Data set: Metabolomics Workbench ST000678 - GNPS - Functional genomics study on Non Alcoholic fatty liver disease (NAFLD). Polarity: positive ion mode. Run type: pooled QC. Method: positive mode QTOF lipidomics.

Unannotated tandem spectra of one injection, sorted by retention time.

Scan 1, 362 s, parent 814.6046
Ion m/z | intensity
---: | ---:
184.074 | 5
341.306 | 4
342.308 | 4
627.533 | 12
628.537 | 19
629.540 | 100
756.551 | 34

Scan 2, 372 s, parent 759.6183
Ion m/z | intensity
---: | ---:
86.098 | 4
125.000 | 10
166.063 | 2
184.073 | 100
184.855 | 3
184.963 | 6
185.075 | 40
495.328 | 2
523.360 | 3
576.508 | 3
757.151 | 18

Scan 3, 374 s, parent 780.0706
Ion m/z | intensity
---: | ---:
146.983 | 7
184.073 | 22
549.485 | 4
575.504 | 17
591.538 | 22
597.484 | 80
721.483 | 100
721.553 | 5
758.578 | 31
759.569 | 16
760.592 | 5

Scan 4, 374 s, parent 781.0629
Ion m/z | intensity
---: | ---:
146.982 | 16
184.073 | 11
503.164 | 3
575.499 | 29
576.499 | 5
576.529 | 4
591.541 | 21
592.537 | 10
597.490 | 89
598.493 | 38
624.513 | 6
721.481 | 100
722.487 | 58
722.534 | 4
758.548 | 3
758.576 | 13
759.576 | 22
760.579 | 9

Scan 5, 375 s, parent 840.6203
Ion m/z | intensity
---: | ---:
184.074 | 11
413.305 | 3
653.555 | 6
654.558 | 9
655.562 | 44
699.532 | 61
782.570 | 100

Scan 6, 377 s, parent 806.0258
Ion m/z | intensity
---: | ---:
125.001 | 3
146.982 | 2
184.073 | 90
185.075 | 3
601.518 | 8
622.489 | 8
623.500 | 36
746.504 | 3
746.560 | 5
746.596 | 3
747.491 | 29
747.573 | 100
748.577 | 7
748.608 | 3
780.565 | 10
781.537 | 4
784.588 | 17
785.586 | 30
786.584 | 11
786.620 | 8
806.032 | 16

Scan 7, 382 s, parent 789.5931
Ion m/z | intensity
---: | ---:
184.073 | 8
185.077 | 2
186.076 | 3
219.174 | 3
603.534 | 6
604.535 | 61
648.514 | 2
649.518 | 54
789.599 | 100

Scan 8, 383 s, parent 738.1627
Ion m/z | intensity
---: | ---:
164.014 | 16
184.073 | 62
185.071 | 16
186.080 | 21
187.078 | 10
281.254 | 6
311.262 | 8
575.506 | 30
575.533 | 17
597.497 | 100
597.546 | 12
695.436 | 19
695.483 | 60
736.150 | 11

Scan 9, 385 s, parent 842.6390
Ion m/z | intensity
---: | ---:
184.073 | 11
784.585 | 100
842.636 | 22

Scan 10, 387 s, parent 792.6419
Ion m/z | intensity
---: | ---:
184.073 | 16
605.549 | 4
606.557 | 6
607.558 | 31
649.520 | 3
650.522 | 6
651.530 | 72
734.570 | 100

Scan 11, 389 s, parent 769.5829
Ion m/z | intensity
---: | ---:
339.291 | 3
340.294 | 5
341.296 | 5
579.537 | 8
580.540 | 67
625.522 | 2
626.526 | 24
627.528 | 23
628.531 | 100
752.549 | 8

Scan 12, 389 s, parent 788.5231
Ion m/z | intensity
---: | ---:
164.008 | 1
184.073 | 4
185.077 | 1
186.078 | 1
603.534 | 14
625.528 | 2
647.503 | 13
665.513 | 1
745.478 | 6
786.119 | 1
788.526 | 100

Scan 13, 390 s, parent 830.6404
Ion m/z | intensity
---: | ---:
184.074 | 20
602.515 | 4
630.555 | 3
631.555 | 5
647.486 | 3
734.578 | 3
743.543 | 8
771.495 | 5
772.587 | 100

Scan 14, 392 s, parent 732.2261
Ion m/z | intensity
---: | ---:
124.999 | 2
184.073 | 100
185.076 | 12
591.525 | 2
714.600 | 3

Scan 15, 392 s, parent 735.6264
Ion m/z | intensity
---: | ---:
86.098 | 4
125.000 | 10
184.073 | 100
184.963 | 5
185.076 | 42
478.328 | 2
479.333 | 3
496.341 | 4
497.344 | 5
552.507 | 3
733.229 | 15

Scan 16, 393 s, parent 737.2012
Ion m/z | intensity
---: | ---:
125.000 | 3
184.073 | 100
185.077 | 38
186.078 | 25
187.081 | 3
735.226 | 3

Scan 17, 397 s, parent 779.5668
Ion m/z | intensity
---: | ---:
184.074 | 1
445.283 | 1
478.319 | 2
478.342 | 6
491.309 | 1
504.350 | 9
577.522 | 4
577.547 | 2
593.532 | 1
594.555 | 10
637.525 | 1
638.445 | 1
638.521 | 19
640.276 | 2
651.432 | 3
651.951 | 1
739.464 | 3
760.588 | 2
760.628 | 2
761.593 | 1
777.104 | 1
779.560 | 100

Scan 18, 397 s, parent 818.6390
Ion m/z | intensity
---: | ---:
184.073 | 12
677.548 | 3
760.587 | 100
818.636 | 25

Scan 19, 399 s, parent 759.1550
Ion m/z | intensity
---: | ---:
184.074 | 100
185.077 | 14
616.531 | 2

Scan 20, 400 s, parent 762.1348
Ion m/z | intensity
---: | ---:
86.098 | 3
125.001 | 6
184.074 | 100
185.077 | 32
186.078 | 7
759.153 | 3
760.159 | 2

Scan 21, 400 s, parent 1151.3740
Ion m/z | intensity
---: | ---:
184.072 | 9
599.496 | 3
723.495 | 5
748.576 | 6
748.605 | 3
760.584 | 100
761.589 | 21
782.566 | 97
783.548 | 5
783.574 | 8
1151.371 | 32

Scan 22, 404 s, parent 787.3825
Ion m/z | intensity
---: | ---:
86.098 | 5
125.000 | 10
184.073 | 100
184.857 | 4
184.962 | 6
185.075 | 34
504.346 | 3
505.348 | 3
522.355 | 4
523.360 | 5
604.540 | 3
785.094 | 19

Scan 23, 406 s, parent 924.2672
Ion m/z | intensity
---: | ---:
207.031 | 2
221.078 | 1
223.062 | 2
266.999 | 4
281.053 | 8
297.082 | 2
341.021 | 9
355.070 | 27
371.101 | 22
415.032 | 1
429.092 | 19
445.118 | 17
503.102 | 3
503.121 | 1
519.132 | 2
651.142 | 1
786.613 | 2
786.636 | 1
873.204 | 2
889.204 | 2
889.234 | 11
924.270 | 100

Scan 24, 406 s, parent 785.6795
Ion m/z | intensity
---: | ---:
125.000 | 2
184.073 | 100
185.075 | 10
784.093 | 3

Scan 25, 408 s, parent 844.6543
Ion m/z | intensity
---: | ---:
184.073 | 12
786.602 | 100
844.653 | 20

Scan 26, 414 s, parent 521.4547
Ion m/z | intensity
---: | ---:
57.074 | 1
71.088 | 1
81.071 | 1
95.087 | 1
109.100 | 1
121.098 | 1
123.116 | 1
135.118 | 1
211.205 | 1
219.218 | 1
236.236 | 2
237.237 | 2
252.270 | 1
252.287 | 1
253.272 | 1
264.269 | 11
265.273 | 16
282.283 | 2
283.277 | 1
503.508 | 3
519.789 | 2
521.457 | 100

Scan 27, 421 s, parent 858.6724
Ion m/z | intensity
---: | ---:
184.073 | 10
675.535 | 6
799.525 | 7
800.617 | 100

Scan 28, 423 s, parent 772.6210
Ion m/z | intensity
---: | ---:
184.073 | 7
629.551 | 11
630.554 | 17
631.557 | 100

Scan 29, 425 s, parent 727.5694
Ion m/z | intensity
---: | ---:
205.196 | 3
266.282 | 4
271.241 | 4
272.245 | 4
279.268 | 5
280.270 | 4
335.252 | 2
363.291 | 64
364.291 | 100
365.266 | 31
486.295 | 5
487.305 | 7
585.531 | 4
586.528 | 43
709.523 | 4
709.549 | 4

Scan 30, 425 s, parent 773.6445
Ion m/z | intensity
---: | ---:
184.073 | 23
601.509 | 2
630.551 | 23
631.554 | 22
632.559 | 100
725.514 | 3
762.600 | 19

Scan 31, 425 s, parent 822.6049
Ion m/z | intensity
---: | ---:
184.074 | 10
185.077 | 2
633.586 | 2
639.526 | 4
680.577 | 4
681.570 | 36
763.521 | 4
763.607 | 12
764.607 | 92
822.599 | 100

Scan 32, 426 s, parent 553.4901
Ion m/z | intensity
---: | ---:
252.269 | 7
253.272 | 7
264.269 | 65
265.272 | 67
282.280 | 10
283.283 | 11
505.517 | 7
517.519 | 21
534.524 | 2
535.529 | 100

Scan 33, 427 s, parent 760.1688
Ion m/z | intensity
---: | ---:
125.000 | 2
184.073 | 100
185.076 | 7
618.554 | 9
619.553 | 16

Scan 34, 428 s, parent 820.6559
Ion m/z | intensity
---: | ---:
184.074 | 2
393.336 | 7
679.567 | 100
762.600 | 13

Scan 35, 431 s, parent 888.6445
Ion m/z | intensity
---: | ---:
184.073 | 10
788.618 | 10
885.794 | 1
888.647 | 100

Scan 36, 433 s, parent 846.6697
Ion m/z | intensity
---: | ---:
184.074 | 11
705.581 | 7
788.618 | 100
846.666 | 25

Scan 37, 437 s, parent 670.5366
Ion m/z | intensity
---: | ---:
121.099 | 2
147.122 | 2
159.119 | 2
215.184 | 2
227.181 | 2
233.227 | 3
251.238 | 3
269.196 | 2
293.226 | 4
311.240 | 8
323.261 | 2
325.274 | 62
339.298 | 4
349.275 | 3
361.258 | 2
361.273 | 3
385.276 | 20
635.505 | 13
653.508 | 8
653.528 | 7
661.429 | 1
670.539 | 100

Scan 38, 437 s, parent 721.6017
Ion m/z | intensity
---: | ---:
579.536 | 10
580.539 | 100

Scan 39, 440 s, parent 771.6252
Ion m/z | intensity
---: | ---:
341.306 | 14
342.309 | 13
629.551 | 24
630.553 | 100

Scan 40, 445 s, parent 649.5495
Ion m/z | intensity
---: | ---:
59.063 | 8
145.099 | 1
264.275 | 3
311.258 | 2
313.263 | 2
339.289 | 7
353.264 | 2
377.263 | 2
380.287 | 3
438.411 | 2
530.533 | 3
530.549 | 2
548.550 | 22
549.476 | 12
549.512 | 2
572.466 | 2
590.468 | 2
631.544 | 2
631.599 | 3
631.624 | 4
632.536 | 7
649.550 | 100

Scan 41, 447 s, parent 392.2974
Ion m/z | intensity
---: | ---:
57.072 | 2
71.088 | 3
113.132 | 2
121.026 | 3
149.023 | 100
150.027 | 52
167.034 | 12
168.036 | 6
262.153 | 2
279.160 | 4
280.161 | 7

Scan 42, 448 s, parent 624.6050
Ion m/z | intensity
---: | ---:
59.062 | 12
219.212 | 3
237.224 | 4
311.255 | 3
312.259 | 4
325.237 | 18
325.275 | 2
326.278 | 8
327.277 | 7
338.278 | 4
339.288 | 4
340.290 | 3
341.300 | 3
351.289 | 3
352.292 | 3
353.269 | 100
381.299 | 18
547.469 | 42
548.534 | 3
588.547 | 2
589.508 | 33
607.513 | 15

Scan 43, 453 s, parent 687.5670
Ion m/z | intensity
---: | ---:
149.022 | 1
227.189 | 1
279.159 | 1
294.225 | 2
311.243 | 2
312.243 | 3
313.245 | 4
314.240 | 1
338.283 | 2
339.292 | 9
340.292 | 20
341.296 | 22
342.299 | 10
363.295 | 2
386.286 | 4
387.282 | 7
388.292 | 2
605.447 | 1
652.490 | 2
652.529 | 7
670.547 | 20
687.564 | 100

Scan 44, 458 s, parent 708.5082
Ion m/z | intensity
---: | ---:
439.204 | 2
495.266 | 11
551.331 | 16
607.395 | 28
663.454 | 57
708.516 | 100

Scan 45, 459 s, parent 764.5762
Ion m/z | intensity
---: | ---:
101.107 | 1
102.129 | 10
184.075 | 1
439.206 | 1
495.264 | 3
551.330 | 4
579.537 | 5
607.390 | 7
623.498 | 1
663.459 | 21
764.574 | 100

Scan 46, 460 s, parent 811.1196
Ion m/z | intensity
---: | ---:
184.074 | 74
627.593 | 100
628.534 | 17
628.591 | 43
630.616 | 28
631.620 | 20
648.606 | 6
648.660 | 6
649.596 | 4
669.583 | 21
670.562 | 12
670.587 | 29
751.522 | 13
751.568 | 70
751.596 | 35
751.631 | 6
752.524 | 19
752.576 | 45
776.622 | 6
786.612 | 7
787.665 | 5
808.539 | 7

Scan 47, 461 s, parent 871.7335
Ion m/z | intensity
---: | ---:
184.073 | 16
813.686 | 100
871.734 | 19

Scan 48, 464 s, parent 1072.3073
Ion m/z | intensity
---: | ---:
221.089 | 1
223.066 | 1
267.002 | 2
281.051 | 5
341.017 | 4
355.070 | 14
371.101 | 13
429.090 | 11
445.119 | 8
503.109 | 4
519.142 | 1
577.137 | 2
607.410 | 1
663.443 | 1
663.472 | 1
664.464 | 6
665.458 | 4
681.450 | 1
682.485 | 1
1021.243 | 1
1037.287 | 9
1072.308 | 100

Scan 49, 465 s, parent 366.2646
Ion m/z | intensity
---: | ---:
88.078 | 3
88.113 | 100
279.091 | 3
366.267 | 31

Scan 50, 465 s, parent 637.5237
Ion m/z | intensity
---: | ---:
245.226 | 2
263.237 | 3
264.240 | 2
311.259 | 6
312.262 | 6
313.274 | 3
314.278 | 3
337.274 | 19
338.278 | 21
339.290 | 46
340.294 | 51
363.290 | 2
364.293 | 3
365.306 | 5
366.309 | 8
601.520 | 3
602.523 | 100
620.535 | 22

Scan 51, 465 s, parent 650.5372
Ion m/z | intensity
---: | ---:
266.248 | 13
276.242 | 11
284.258 | 10
325.271 | 15
326.277 | 28
327.279 | 38
328.296 | 12
339.291 | 45
340.294 | 81
341.295 | 51
350.276 | 14
351.263 | 11
351.285 | 9
353.270 | 61
363.286 | 8
379.286 | 33
381.299 | 35
573.489 | 23
614.587 | 19
615.528 | 100
632.613 | 87
633.536 | 68

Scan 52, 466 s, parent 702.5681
Ion m/z | intensity
---: | ---:
59.063 | 100
60.085 | 13
184.070 | 14
265.166 | 5
313.266 | 27
339.291 | 8
355.290 | 9
360.250 | 9
403.311 | 15
540.545 | 7
604.555 | 30
620.460 | 17
626.582 | 15
642.499 | 42
642.529 | 16
667.622 | 8
684.662 | 8
685.567 | 8
700.344 | 20

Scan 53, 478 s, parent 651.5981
Ion m/z | intensity
---: | ---:
313.274 | 2
325.275 | 5
326.278 | 5
327.293 | 3
328.293 | 3
339.290 | 25
340.293 | 25
351.290 | 15
352.294 | 17
365.305 | 4
366.310 | 5
615.538 | 2
616.541 | 100
633.611 | 4
634.549 | 26

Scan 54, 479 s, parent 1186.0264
Ion m/z | intensity
---: | ---:
591.496 | 30
617.508 | 100
1186.020 | 42

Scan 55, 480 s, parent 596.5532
Ion m/z | intensity
---: | ---:
236.237 | 11
237.241 | 14
238.243 | 5
254.246 | 2
255.252 | 2
264.267 | 4
265.270 | 7
266.270 | 4
313.272 | 28
314.276 | 27
339.289 | 18
340.293 | 26
341.306 | 2
548.568 | 2
560.566 | 10
576.568 | 2
577.577 | 3
578.526 | 100
578.573 | 80

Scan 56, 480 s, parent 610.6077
Ion m/z | intensity
---: | ---:
219.206 | 2
270.240 | 6
309.231 | 3
311.258 | 37
313.261 | 2
313.275 | 16
326.313 | 3
337.269 | 6
339.287 | 50
341.307 | 14
354.343 | 5
575.503 | 100
577.549 | 3
592.614 | 3
593.509 | 14
610.606 | 17

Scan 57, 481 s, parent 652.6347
Ion m/z | intensity
---: | ---:
135.116 | 2
219.210 | 2
237.220 | 5
265.252 | 4
314.275 | 4
315.275 | 2
327.288 | 4
328.291 | 5
329.296 | 3
339.288 | 3
353.269 | 71
355.282 | 5
378.309 | 2
379.285 | 3
381.300 | 100
547.469 | 6
575.502 | 52
617.537 | 18
634.614 | 9
635.544 | 11

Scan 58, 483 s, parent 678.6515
Ion m/z | intensity
---: | ---:
59.063 | 10
339.293 | 7
340.298 | 10
341.310 | 3
353.270 | 4
377.305 | 4
378.310 | 8
379.282 | 5
379.303 | 4
381.303 | 9
407.317 | 2
580.544 | 3
601.512 | 3
602.583 | 2
604.541 | 10
641.559 | 2
643.568 | 12
660.632 | 8
661.439 | 3
661.498 | 2
661.571 | 20
678.648 | 100

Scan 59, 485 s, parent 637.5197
Ion m/z | intensity
---: | ---:
271.238 | 8
272.246 | 5
289.254 | 13
290.260 | 12
313.274 | 100
314.278 | 87
337.271 | 7
338.281 | 6
339.289 | 57
340.300 | 13
341.308 | 6
363.287 | 13
364.297 | 13
365.303 | 8
367.329 | 7
368.320 | 8
601.514 | 6
602.525 | 78
603.534 | 92
619.620 | 27
620.531 | 33
621.549 | 36

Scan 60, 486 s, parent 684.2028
Ion m/z | intensity
---: | ---:
73.048 | 1
147.067 | 1
207.032 | 3
221.084 | 5
266.999 | 2
281.052 | 3
295.105 | 1
324.989 | 1
341.018 | 16
355.071 | 10
400.988 | 2
429.088 | 28
445.125 | 1
475.011 | 1
489.056 | 1
651.148 | 1
667.470 | 1
684.205 | 100
